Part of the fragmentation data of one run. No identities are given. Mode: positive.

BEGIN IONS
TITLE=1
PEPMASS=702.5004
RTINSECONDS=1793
59.0500 4
87.0447 2
89.0603 19
103.0758 2
133.0860 6
227.2005 100
228.2039 22
229.2067 2
END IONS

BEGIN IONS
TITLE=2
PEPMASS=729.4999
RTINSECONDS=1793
57.0707 3
59.0500 2
87.0448 3
89.0603 23
113.0601 4
133.0860 5
227.2005 100
228.2039 16
END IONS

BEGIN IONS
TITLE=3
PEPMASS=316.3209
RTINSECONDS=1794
57.0707 7
70.0659 4
71.0863 7
85.1018 5
88.0763 19
89.0797 1
102.0917 1
106.0867 43
107.0901 2
298.3102 4
316.3207 100
END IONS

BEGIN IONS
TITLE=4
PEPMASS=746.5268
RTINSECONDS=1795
57.0707 2
59.0499 3
87.0445 3
89.0603 23
113.0598 2
133.0860 6
227.2004 100
228.2038 19
END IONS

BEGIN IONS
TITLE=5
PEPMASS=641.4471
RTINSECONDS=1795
57.0707 3
59.0500 4
71.0863 2
81.0705 3
87.0446 3
89.0603 20
95.0861 4
113.0601 3
133.0860 5
171.1379 5
227.2004 100
228.2038 16
END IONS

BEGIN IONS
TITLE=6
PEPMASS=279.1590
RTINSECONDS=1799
57.0707 16
90.9482 2
118.9428 23
136.9532 13
149.0233 100
150.0266 10
158.9739 2
160.9894 20
176.9847 3
179.0000 39
180.0026 2
END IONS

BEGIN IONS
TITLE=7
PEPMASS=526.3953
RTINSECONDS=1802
57.0707 3
71.0864 3
87.0447 4
89.0603 11
133.0861 3
227.2005 100
228.2038 22
229.2058 2
END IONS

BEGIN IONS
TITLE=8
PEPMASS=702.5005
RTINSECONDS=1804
87.0446 2
89.0603 19
133.0860 6
227.2004 100
228.2038 18
END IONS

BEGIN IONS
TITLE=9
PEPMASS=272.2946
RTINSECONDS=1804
55.0551 4
57.0707 48
58.0660 14
62.0608 64
67.0550 5
69.0706 12
71.0500 4
71.0863 46
72.0451 8
72.0896 3
81.0705 11
83.0862 10
85.0654 3
85.1018 29
89.0604 3
90.0555 32
93.0704 4
95.0861 15
97.1017 7
101.0602 3
103.0758 3
107.0858 4
109.1016 10
111.0445 3
111.1171 4
121.1015 5
123.1171 6
129.0549 3
133.1012 3
135.1171 4
244.2634 18
245.2671 4
254.2479 8
254.2840 5
255.1744 3
272.2945 100
END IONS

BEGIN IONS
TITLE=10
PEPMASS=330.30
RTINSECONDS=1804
71.0863 3
74.0607 5
85.1018 3
98.9847 100
122.0814 17
174.9921 7
176.9891 5
223.0637 4
284.2946 4
330.3001 5
END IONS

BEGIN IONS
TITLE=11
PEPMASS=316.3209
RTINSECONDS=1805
57.0707 8
70.0659 5
71.0863 7
85.1017 5
88.0763 21
106.0867 51
107.0902 2
298.3102 3
316.3207 100
END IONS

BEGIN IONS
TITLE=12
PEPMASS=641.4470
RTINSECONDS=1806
57.0707 2
89.0602 17
133.0858 4
227.2003 100
228.2038 16
END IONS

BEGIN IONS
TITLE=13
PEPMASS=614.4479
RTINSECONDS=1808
59.0499 2
89.0602 15
133.0860 5
227.2003 100
228.2037 23
229.2065 2
END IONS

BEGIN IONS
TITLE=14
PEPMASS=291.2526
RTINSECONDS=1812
57.0707 33
71.0863 34
72.0896 2
73.0656 2
83.0862 2
85.1018 32
86.1050 3
89.0603 100
90.0635 5
107.0707 3
133.0861 7
151.0965 3
END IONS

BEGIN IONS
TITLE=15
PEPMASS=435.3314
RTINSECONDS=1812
57.0707 4
59.0500 10
71.0863 4
85.1018 3
89.0603 5
95.0860 2
103.0758 4
227.2005 100
228.2039 16
END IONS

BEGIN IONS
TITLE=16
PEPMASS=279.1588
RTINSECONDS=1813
57.0707 16
81.0704 2
90.9482 4
95.0860 3
118.9428 24
136.9531 24
149.0232 100
150.0265 10
158.9738 2
160.9894 30
176.9847 3
177.0048 2
179.0000 49
180.0024 3
END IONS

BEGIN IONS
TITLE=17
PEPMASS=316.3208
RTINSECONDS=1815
57.0707 8
70.0658 5
71.0862 7
85.1018 5
88.0763 21
106.0866 49
107.0902 2
298.3099 4
316.3206 100
END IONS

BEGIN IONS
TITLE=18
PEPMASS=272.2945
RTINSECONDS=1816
55.0551 6
57.0707 58
58.0659 21
62.0608 61
67.0550 6
69.0706 16
71.0863 56
72.0452 10
81.0704 14
83.0861 14
85.1017 34
89.0603 4
90.0555 45
93.0704 4
95.0860 18
97.1016 9
101.0603 5
103.0757 5
107.0858 5
109.1015 12
111.0444 6
111.1172 4
119.0857 3
121.1014 7
123.1170 8
129.0547 4
133.1014 4
135.1168 6
149.1327 4
163.1481 4
188.9247 4
244.2633 22
245.2665 4
254.2473 11
254.2838 6
272.2943 100
END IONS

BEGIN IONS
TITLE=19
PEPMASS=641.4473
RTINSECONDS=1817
87.0446 2
89.0603 17
95.0861 3
133.0860 4
227.2005 100
228.2039 18
END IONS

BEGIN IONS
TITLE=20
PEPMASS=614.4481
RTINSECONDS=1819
89.0603 15
133.0861 5
227.2005 100
228.2039 18
END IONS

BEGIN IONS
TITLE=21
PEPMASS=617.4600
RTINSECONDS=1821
133.0859 5
227.2004 100
228.2038 86
229.2064 11
END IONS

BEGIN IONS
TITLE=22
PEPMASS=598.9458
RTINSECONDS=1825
89.0603 11
133.0861 4
227.2005 100
228.2038 19
END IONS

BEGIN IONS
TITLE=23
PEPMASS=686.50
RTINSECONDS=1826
95.0861 3
103.0759 3
105.0340 3
109.1018 2
113.0601 7
115.0758 2
117.0914 3
133.0860 11
171.1379 8
227.2004 37
228.2039 7
255.2317 100
256.2350 17
359.0282 3
END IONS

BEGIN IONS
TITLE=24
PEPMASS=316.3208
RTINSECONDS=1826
57.0707 7
67.0551 1
69.0706 2
70.0660 4
71.0863 5
81.0705 1
83.0861 1
85.1019 3
86.0606 1
88.0763 13
95.0860 2
97.1017 1
100.0761 1
102.0916 2
104.0710 1
106.0867 28
109.1016 1
123.1170 1
225.0417 2
227.2006 2
296.2939 3
298.3098 6
299.3130 1
314.3050 2
316.3208 100
END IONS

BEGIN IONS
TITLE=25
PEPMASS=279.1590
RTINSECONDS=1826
57.0707 18
69.0706 2
81.0705 3
90.9482 4
95.0860 3
118.9429 31
136.9532 23
149.0233 100
150.0266 10
158.9739 3
160.9895 29
176.9848 4
177.0049 3
179.0001 59
180.0024 4
230.8682 2
END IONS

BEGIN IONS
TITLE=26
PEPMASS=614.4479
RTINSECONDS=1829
89.0603 13
133.0861 4
227.2005 100
228.2038 20
END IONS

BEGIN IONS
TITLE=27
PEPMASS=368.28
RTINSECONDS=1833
81.0705 19
83.0862 10
85.1018 8
89.0603 15
90.0555 100
93.0704 6
95.0861 21
97.1017 10
103.0758 7
104.0712 6
107.0859 8
109.1016 20
111.1172 6
113.0601 5
119.0858 5
121.0650 6
121.1014 12
123.1170 16
133.0861 6
133.1012 7
135.1169 18
141.1273 8
147.1169 23
149.0234 7
149.1327 10
153.1275 6
161.1325 18
163.1481 5
165.0910 7
175.1480 8
183.1379 6
189.1633 5
215.1792 6
227.2004 16
279.2314 6
291.0681 6
END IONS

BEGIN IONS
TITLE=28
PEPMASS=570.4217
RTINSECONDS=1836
89.0603 12
133.0860 4
227.2005 100
228.2039 18
END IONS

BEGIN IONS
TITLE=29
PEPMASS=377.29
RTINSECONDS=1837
85.1017 3
87.0447 4
89.0603 9
95.0860 3
109.1014 2
129.0184 12
133.0860 3
167.0534 2
185.0809 13
227.2005 100
228.2039 17
232.0753 2
296.9345 4
375.1988 3
END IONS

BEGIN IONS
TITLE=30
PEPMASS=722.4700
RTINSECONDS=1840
149.0959 2
165.0913 3
173.0595 1
177.1125 3
227.2004 16
228.2039 14
229.2068 9
230.2090 3
247.2054 13
248.2084 2
291.2316 12
292.2350 3
307.2621 1
521.2896 1
722.4739 100
END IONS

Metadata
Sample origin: Theonella swinhoei
Acquired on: Q Exactive
Preparation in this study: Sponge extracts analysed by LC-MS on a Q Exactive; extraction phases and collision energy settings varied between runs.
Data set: Theonella swinhoei (white chemotype)
